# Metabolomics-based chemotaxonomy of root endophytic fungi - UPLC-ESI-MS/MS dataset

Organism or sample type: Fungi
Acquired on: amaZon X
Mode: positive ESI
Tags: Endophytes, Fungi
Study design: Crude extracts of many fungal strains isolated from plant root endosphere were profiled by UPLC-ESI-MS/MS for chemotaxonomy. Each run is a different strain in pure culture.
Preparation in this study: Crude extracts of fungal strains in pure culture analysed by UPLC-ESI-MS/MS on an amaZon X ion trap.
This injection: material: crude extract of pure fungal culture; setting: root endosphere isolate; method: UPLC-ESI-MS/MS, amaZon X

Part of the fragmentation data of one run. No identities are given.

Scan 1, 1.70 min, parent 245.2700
Big peaks (> 25 %):
227.074 217.084 215.093 199.139 189.100 185.158 173.032 171.057 157.093
Mid-size peaks (5–25 %):
225.977 225.079 217.261 209.148 203.058 187.153 183.149 175.037 130.999 121.113 120.123 117.031 107.125

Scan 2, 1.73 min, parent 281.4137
Big peaks (> 25 %):
263.082 205.084 180.064
Mid-size peaks (5–25 %):
265.212 250.044 247.250 246.127 236.858 235.018 231.053 221.010 220.062 206.043 165.149 163.170 153.014 151.041
Small peaks (≤ 5 %):
262.219 182.131 177.089 149.144 137.022

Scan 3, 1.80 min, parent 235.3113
Big peaks (> 25 %):
217.133 215.113 189.090 175.122 173.118
Mid-size peaks (5–25 %):
216.111 207.043 205.042 199.115 191.113 187.109 176.074 174.099 163.094 161.087 159.108 149.102 147.092 145.098 135.105 119.119 111.107

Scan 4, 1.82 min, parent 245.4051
Big peaks (> 25 %):
227.089 217.167 209.157 199.168 185.104 171.101
Mid-size peaks (5–25 %):
215.004 203.132 202.053 201.121 189.207 189.059 187.149 175.084 161.126 157.063 147.057 145.052 143.077 123.107 121.149 120.054

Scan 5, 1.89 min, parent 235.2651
Big peaks (> 25 %):
217.112 215.091 189.119 175.104 173.127 161.124
Mid-size peaks (5–25 %):
216.194 207.036 205.135 199.093 191.136 187.026 171.047 165.100 163.138 159.097 157.151 147.069 145.158 133.076 123.119 121.097

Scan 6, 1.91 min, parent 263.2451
Big peaks (> 25 %):
245.076 227.104 217.132 199.123 161.121
Mid-size peaks (5–25 %):
244.165 243.187 235.056 220.090 207.111 203.150 201.132 189.079 185.037 179.120 177.053 173.135 171.087 163.139 159.065 143.121 121.109

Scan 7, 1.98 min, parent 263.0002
Big peaks (> 25 %):
245.118 227.105 220.092 217.143 199.135 189.101 159.061
Mid-size peaks (5–25 %):
235.036 207.040 203.048 185.085 183.182 177.073 175.056 171.138 161.120 157.154 147.014 145.109 143.046 133.138 119.154

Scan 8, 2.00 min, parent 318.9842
Big peaks (> 25 %):
302.047 301.047 299.140 283.069
Mid-size peaks (5–25 %):
300.201 297.183 290.088 282.306 269.147 267.947 267.065 265.025 243.108 242.209 231.070 215.124 210.987 203.035 181.207 156.045 151.112 128.056

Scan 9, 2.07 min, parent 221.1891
Big peaks (> 25 %):
202.140 200.883 191.976 163.084 161.116 118.928 111.061
Mid-size peaks (5–25 %):
219.004 212.866 205.022 203.866 203.103 201.876 201.045 198.835 185.147 177.115 174.996 165.213 149.907 147.133 123.147

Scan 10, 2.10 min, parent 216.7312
Big peaks (> 25 %):
200.857 198.172 197.123 173.165 159.092 104.076
Mid-size peaks (5–25 %):
199.026 182.990 179.147 175.897 174.960 171.022 161.178 161.042 155.142 144.147 129.011 127.142 121.157
Small peaks (≤ 5 %):
175.227 145.021 135.021

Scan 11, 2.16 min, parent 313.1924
Big peaks (> 25 %):
295.117
Mid-size peaks (5–25 %):
296.361 296.170 293.067 277.039 275.158 271.087 257.169 254.034 253.067 248.993 239.170 235.133 201.042 199.161 192.030 191.150 178.994 173.095 161.152 151.168 123.078

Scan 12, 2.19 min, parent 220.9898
Big peaks (> 25 %):
218.804 203.179 202.864 202.029 201.109 200.868 194.991 184.084 177.107 165.089 163.143 147.052 111.105
Mid-size peaks (5–25 %):
191.085 161.991 159.080 155.021 144.928 137.008 133.053 131.115 118.915

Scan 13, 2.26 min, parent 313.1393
Big peaks (> 25 %):
299.990 296.253 295.154 294.084 293.193 292.950 288.937 281.215 277.121 271.203 267.067 253.134 251.866 199.155 191.108 176.866 149.097
Mid-size peaks (5–25 %):
297.203 296.046 270.020 268.803 161.047

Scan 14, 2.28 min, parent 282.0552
Big peaks (> 25 %):
263.173 247.234 205.056
Mid-size peaks (5–25 %):
265.215 262.069 245.037 237.023 236.768 235.091 231.019 221.056 220.074 206.091 181.087 180.064 177.111 167.165 163.154
Small peaks (≤ 5 %):
226.232 165.158 149.133 135.123

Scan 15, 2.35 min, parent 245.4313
Big peaks (> 25 %):
227.126 217.055 201.125 199.151 189.076 185.098 175.087
Mid-size peaks (5–25 %):
215.052 209.113 183.074 181.003 173.094 171.135 159.111 156.990 155.127 147.074 138.022 135.072 133.163 131.087 115.072

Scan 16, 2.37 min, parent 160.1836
Big peaks (> 25 %):
141.924
Mid-size peaks (5–25 %):
139.919 117.084 115.021
Small peaks (≤ 5 %):
131.958 108.013

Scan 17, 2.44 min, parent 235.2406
Big peaks (> 25 %):
217.109 215.110 189.143 175.090 173.114
Mid-size peaks (5–25 %):
220.105 216.083 207.095 199.073 191.083 187.103 177.130 176.055 171.140 163.194 161.099 159.100 157.029 147.108 145.088 135.112 123.091

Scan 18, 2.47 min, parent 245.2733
Big peaks (> 25 %):
227.140 225.155 217.087 215.109 209.126 201.134 199.118 197.038 189.156 188.863 187.031 185.008 175.069 173.070 171.143
Mid-size peaks (5–25 %):
226.177 202.050 169.025 163.047 161.046 159.130 131.126

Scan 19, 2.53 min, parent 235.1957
Big peaks (> 25 %):
217.082 215.077 189.176 175.118 173.050 161.126
Mid-size peaks (5–25 %):
216.120 207.096 205.036 199.129 191.084 187.122 176.028 171.120 165.074 163.088 159.059 157.130 149.095 147.057 145.095 137.009

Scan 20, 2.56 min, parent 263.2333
Big peaks (> 25 %):
245.111 235.108 227.133 217.140 207.056 199.089 189.090 177.111 173.089 163.071 161.109 159.097
Mid-size peaks (5–25 %):
220.009 209.066 203.118 185.056 171.088 151.055 145.096 143.058 135.128 119.072

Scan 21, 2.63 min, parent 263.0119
Big peaks (> 25 %):
245.180 227.057 220.119 217.106 207.094 199.106 189.086 185.078 173.132 161.116
Mid-size peaks (5–25 %):
243.221 235.066 209.101 203.930 203.200 201.098 187.120 175.081 171.055 159.166 157.040 143.054

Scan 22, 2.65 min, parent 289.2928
Big peaks (> 25 %):
271.956 271.227 271.041 269.193 252.996 241.104 211.078 195.012 134.142
Mid-size peaks (5–25 %):
261.138 244.866 238.116 235.125 233.147 210.115 205.022 198.074 196.867 191.144 139.147 108.147 100.109

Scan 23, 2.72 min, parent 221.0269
Big peaks (> 25 %):
203.090 202.135 201.083 200.790 163.001 161.179
Mid-size peaks (5–25 %):
219.212 193.866 191.109 184.896 178.021 177.084 173.152 162.113 159.116 155.876 155.057 129.957 125.116 119.115 111.116 100.116

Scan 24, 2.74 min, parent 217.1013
Big peaks (> 25 %):
199.076 197.107 157.084 140.939 121.132
Mid-size peaks (5–25 %):
200.993 194.897 189.018 182.178 175.116 173.148 172.960 172.147 170.960 161.071 159.053 155.960 153.022 144.021 133.084 109.087 104.080

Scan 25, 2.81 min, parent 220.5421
Big peaks (> 25 %):
202.090 201.157 201.031 200.815 200.210 192.836 159.103
Mid-size peaks (5–25 %):
210.772 202.798 178.071 177.084 175.146 162.178 161.194 160.035 155.025 153.189 149.053 147.146 144.914 118.118

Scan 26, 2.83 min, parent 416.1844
Big peaks (> 25 %):
245.126 228.092
Mid-size peaks (5–25 %):
399.024 398.069 397.190 360.048 246.175 172.097
Small peaks (≤ 5 %):
398.353 389.234 388.125 371.784 303.166 296.834 287.240 154.066 119.049

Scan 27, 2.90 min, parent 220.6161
Big peaks (> 25 %):
202.009 201.145 200.862 192.100 163.087 159.011
Mid-size peaks (5–25 %):
219.002 203.938 202.834 201.807 190.959 176.993 176.084 161.126 160.178 126.835 109.117
Small peaks (≤ 5 %):
145.114 107.020

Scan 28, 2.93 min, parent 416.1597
Big peaks (> 25 %):
399.257 398.186 397.164 396.214 385.069 360.060 245.111 228.107 171.906
Mid-size peaks (5–25 %):
410.867 398.439 396.897 389.348 387.953 372.825 371.273 368.169 361.131 354.866 313.178 303.710 270.072

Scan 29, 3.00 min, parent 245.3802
Big peaks (> 25 %):
227.082 217.068 215.154 209.102 199.164 171.116
Mid-size peaks (5–25 %):
216.127 203.899 203.083 201.174 189.146 187.089 185.205 176.034 161.198 161.000 159.054 145.140 142.995 129.141 119.949 119.049

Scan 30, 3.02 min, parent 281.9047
Big peaks (> 25 %):
265.227 263.085 247.182 231.033 205.061 180.037
Mid-size peaks (5–25 %):
264.113 262.080 245.085 237.022 232.028 220.993 220.116 206.064 191.110 181.037 175.036 163.117 153.134 149.138 145.078 138.159
